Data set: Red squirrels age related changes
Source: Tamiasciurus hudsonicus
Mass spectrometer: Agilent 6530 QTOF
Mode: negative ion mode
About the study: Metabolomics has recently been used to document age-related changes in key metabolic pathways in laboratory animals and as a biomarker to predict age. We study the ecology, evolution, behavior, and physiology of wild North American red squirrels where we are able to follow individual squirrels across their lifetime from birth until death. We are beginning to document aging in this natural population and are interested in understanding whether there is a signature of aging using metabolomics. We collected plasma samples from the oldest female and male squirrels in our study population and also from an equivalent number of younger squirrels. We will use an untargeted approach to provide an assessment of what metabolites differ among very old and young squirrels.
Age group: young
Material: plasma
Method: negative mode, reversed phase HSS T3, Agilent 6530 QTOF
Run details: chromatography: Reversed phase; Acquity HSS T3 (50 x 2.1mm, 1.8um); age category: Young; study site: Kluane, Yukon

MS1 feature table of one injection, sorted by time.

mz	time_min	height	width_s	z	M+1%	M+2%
269.139	15.94	1.3e3	9	-	-	-
289.121	15.94	1.3e3	6	-	-	-
235.133	15.97	1.2e3	5	-	-	-
531.279	15.98	1.3e3	8	-	-	-
530.280	16.01	3.7e3	13	-	-	-
309.068	16.02	2.3e3	27	-	-	-
146.940	16.03	1.3e3	3	-	-	-
331.156	16.04	4.8e3	4	1	22	-
263.071	16.05	3.2e3	24	-	-	-
491.194	16.06	1.5e3	5	1	30	-
507.223	16.07	2.0e3	5	1	29	-
253.142	16.10	2.8e3	4	-	-	-
134.865	16.10	1.8e3	48	-	-	-
207.934	16.12	1.2e3	13	-	-	-
503.214	16.14	1.4e3	5	1	37	-
546.205	16.15	3.5e3	6	1	25	-
567.184	16.15	1.6e3	5	-	-	-
514.282	16.18	1.2e3	9	1	42	-
512.267	16.19	3.1e3	8	-	-	-
497.275	16.19	1.7e3	5	1	29	-
134.890	16.19	1.2e3	14	-	-	-
427.197	16.20	2.4e3	6	1	27	-
511.256	16.20	2.3e3	9	-	-	-
221.844	16.20	1.2e3	26	-	-	-
667.333	16.23	1.4e3	5	-	-	-
144.925	16.23	1.3e3	5	-	-	-
493.244	16.25	1.2e3	6	-	-	-
288.619	16.25	2.3e3	53	-	-	-
146.940	16.25	1.3e3	13	-	-	-
346.259	16.26	1.5e3	4	-	-	-
207.929	16.26	1.2e3	4	-	-	-
455.228	16.30	2.1e3	5	-	-	-
401.218	16.30	1.7e3	7	-	-	-
409.221	16.30	1.2e3	6	-	-	-
265.851	16.30	1.5e3	15	-	-	-
272.185	16.30	1.4e3	5	-	-	-
242.948	16.31	1.5e3	4	-	-	-
242.945	16.35	1.8e3	93	-	-	-
527.278	16.35	1.5e3	5	1	33	50
559.288	16.35	1.4e3	5	1	36	-
571.216	16.39	5.3e3	5	1	36	10
545.202	16.40	1.4e3	6	1	37	-
775.679	16.40	2.9e3	5	1	18	-
509.241	16.41	1.3e3	7	-	-	-
271.835	16.49	1.2e3	70	-	-	-
493.244	16.50	2.0e3	5	1	30	-
513.188	16.50	3.6e3	5	1	25	36
297.171	16.50	2.5e3	5	-	-	-
911.463	16.51	2.9e3	4	1	50	-
555.157	16.51	1.6e3	6	-	-	-
591.204	16.52	2.1e3	5	1	40	-
207.050	16.52	1.2e3	18	-	-	-
187.133	16.54	4.1e3	5	-	-	-
374.255	16.54	1.2e3	6	-	-	-
651.338	16.56	2.0e3	5	-	-	-
275.166	16.56	2.0e3	4	-	-	-
221.842	16.56	1.2e3	29	-	-	-
514.284	16.59	2.6e3	8	-	-	-
219.847	16.60	1.7e3	130	-	-	-
271.835	16.60	1.2e3	20	-	-	-
233.861	16.60	1.2e3	21	-	-	-
427.196	16.62	1.5e3	5	-	-	-
431.171	16.63	1.2e3	5	-	-	-
511.255	16.68	2.1e3	6	-	-	-
239.901	16.68	1.2e3	7	-	-	-
242.946	16.71	1.7e3	12	-	-	-
229.145	16.72	2.3e3	5	1	17	-
211.133	16.72	1.8e3	6	-	-	-
211.135	16.73	1.7e3	6	-	-	-
239.129	16.75	3.0e3	7	-	-	-
369.228	16.78	2.7e3	28	-	-	-
207.932	16.79	1.3e3	18	-	-	-
637.358	16.83	3.2e3	5	1	32	-
265.851	16.85	1.4e3	5	-	-	-
255.160	16.87	2.3e3	5	1	17	-
279.866	16.87	1.2e3	18	-	-	-
146.939	16.88	1.3e3	20	-	-	-
134.891	16.90	1.8e3	34	-	-	-
217.865	16.95	1.5e3	77	-	-	-
653.354	16.95	1.2e3	6	-	-	-
329.233	16.95	3.0e3	6	1	21	-
102.956	16.96	2.4e3	384	-	-	-
210.077	16.99	1.3e3	6	-	-	-
411.166	17.00	3.1e3	4	1	23	-
319.176	17.01	1.4e3	6	-	-	-
146.937	17.01	1.3e3	8	-	-	-
561.200	17.03	1.4e3	5	-	-	-
267.848	17.04	1.2e3	97	-	-	-
265.852	17.05	1.5e3	36	-	-	-
637.358	17.07	1.2e3	5	1	44	-
407.279	17.09	2.0e3	5	1	28	-
146.940	17.09	1.2e3	5	-	-	-
215.870	17.10	1.7e3	5	-	-	-
221.843	17.10	1.4e3	84	-	-	-
413.217	17.10	1.3e3	5	-	-	-
239.128	17.12	3.5e3	5	-	-	-
233.862	17.14	1.4e3	45	-	-	-
493.245	17.15	2.9e3	5	1	36	-
201.149	17.15	2.4e3	5	-	-	-
185.119	17.15	1.1e3	7	-	-	-
207.932	17.17	1.2e3	8	-	-	-
345.206	17.18	2.3e3	4	1	22	-
134.892	17.18	1.6e3	5	-	-	-
403.252	17.19	2.2e3	13	-	-	-
547.221	17.20	1.4e3	5	1	45	-
271.835	17.21	1.3e3	31	-	-	-
134.865	17.23	1.8e3	141	-	-	-
331.181	17.27	3.0e3	6	1	23	-
514.283	17.28	1.9e3	10	-	-	-
207.052	17.28	1.4e3	84	-	-	-
265.854	17.28	1.4e3	6	-	-	-
207.931	17.28	1.2e3	3	-	-	-
319.175	17.30	4.7e3	5	1	18	-
651.336	17.30	2.0e3	5	1	40	23
511.255	17.31	1.7e3	5	-	-	-
423.277	17.33	2.5e3	5	-	-	-
347.186	17.34	2.0e3	6	1	26	-
242.946	17.34	1.9e3	37	-	-	-
255.080	17.35	1.6e3	6	-	-	-
146.937	17.37	1.2e3	22	-	-	-
494.258	17.40	1.2e3	8	-	-	-
175.021	17.41	1.7e3	22	-	-	-
359.171	17.43	5.1e3	11	1	23	-
676.337	17.44	1.7e3	15	1	54	-
255.120	17.50	1.9e3	4	-	-	-
361.163	17.58	1.2e3	6	-	-	-
569.297	17.60	6.2e3	6	1	36	8
553.301	17.61	1.9e3	6	-	-	-
469.227	17.64	1.9e3	13	1	40	-
264.984	17.65	1.5e3	5	-	-	-
207.932	17.65	1.3e3	31	-	-	-
413.217	17.67	2.6e3	6	1	28	-
541.337	17.69	1.7e3	5	-	-	-
423.274	17.72	2.3e3	3	1	32	-
423.277	17.73	2.1e3	6	-	-	-
287.611	17.73	1.1e3	6	-	-	-
495.259	17.75	2.8e3	5	1	34	-
309.171	17.78	4.0e3	5	1	25	-
317.137	17.80	1.4e3	5	-	-	-
563.250	17.80	3.6e3	5	1	33	-
331.192	17.80	3.3e3	5	1	22	-
293.176	17.84	6.5e3	6	-	-	-
242.944	17.84	1.9e3	7	-	-	-
514.285	17.85	3.6e3	9	1	40	-
493.248	17.85	2.0e3	5	1	32	-
491.300	17.86	3.6e3	5	1	34	-
403.252	17.87	1.2e3	7	-	-	-
294.179	17.87	1.2e3	6	-	-	-
217.865	17.94	1.4e3	26	-	-	-
627.206	17.94	1.3e3	5	1	42	-
441.225	17.95	1.2e3	5	1	40	-
449.254	17.95	1.8e3	5	1	22	-
439.226	17.97	3.0e3	5	1	21	-
471.236	17.97	2.3e3	5	1	35	-
209.834	17.97	1.8e3	164	-	-	-
219.849	17.99	1.6e3	12	-	-	-
627.372	18.00	1.5e3	5	1	37	-
551.322	18.01	6.3e3	5	1	36	11
417.193	18.01	1.7e3	5	1	29	-
512.267	18.03	1.3e3	11	-	-	-
531.309	18.04	4.3e3	5	1	27	39
233.861	18.05	1.4e3	12	-	-	-
350.104	18.06	3.0e3	5	1	31	-
421.260	18.07	2.9e3	6	-	-	-
405.264	18.11	2.9e3	4	1	29	-
269.839	18.11	2.1e3	134	-	-	-
221.946	18.11	2.8e3	203	-	-	-
525.343	18.11	2.1e3	5	1	39	-
564.338	18.12	1.7e3	6	1	38	-
243.160	18.13	2.1e3	4	-	-	-
496.273	18.16	1.2e3	11	1	40	-
146.936	18.17	1.2e3	10	-	-	-
530.279	18.21	1.2e3	12	1	47	-
411.202	18.21	2.5e3	5	1	20	-
498.287	18.24	1.3e3	4	-	-	-
331.191	18.25	1.7e3	3	1	31	-
248.960	18.25	1.4e3	47	-	-	-
242.946	18.26	1.9e3	42	-	-	-
449.182	18.28	2.7e3	5	1	24	-
286.129	18.29	1.8e3	16	-	-	-
333.206	18.29	1.7e3	6	-	-	-
213.149	18.30	2.9e3	4	-	-	-
459.252	18.31	2.6e3	5	1	47	50
217.868	18.31	1.5e3	5	-	-	-
481.232	18.31	1.2e3	3	1	35	-
491.259	18.31	3.0e3	6	1	36	-
567.318	18.32	1.3e3	17	1	38	-
498.289	18.33	2.6e3	10	-	-	-
651.338	18.33	1.4e3	6	-	-	-
637.360	18.35	1.6e3	6	1	43	-
531.308	18.36	2.2e3	5	1	42	41
541.338	18.37	6.0e3	5	1	30	-
407.280	18.39	3.7e3	5	1	26	-
146.938	18.39	1.2e3	14	-	-	-
660.168	18.45	5.0e3	5	1	38	-
661.168	18.46	2.1e3	4	-	-	-
207.836	18.47	4.5e3	288	-	-	-
163.897	18.47	2.4e3	97	-	-	-
271.835	18.47	1.9e3	61	-	-	-
413.217	18.47	1.3e3	6	-	-	-
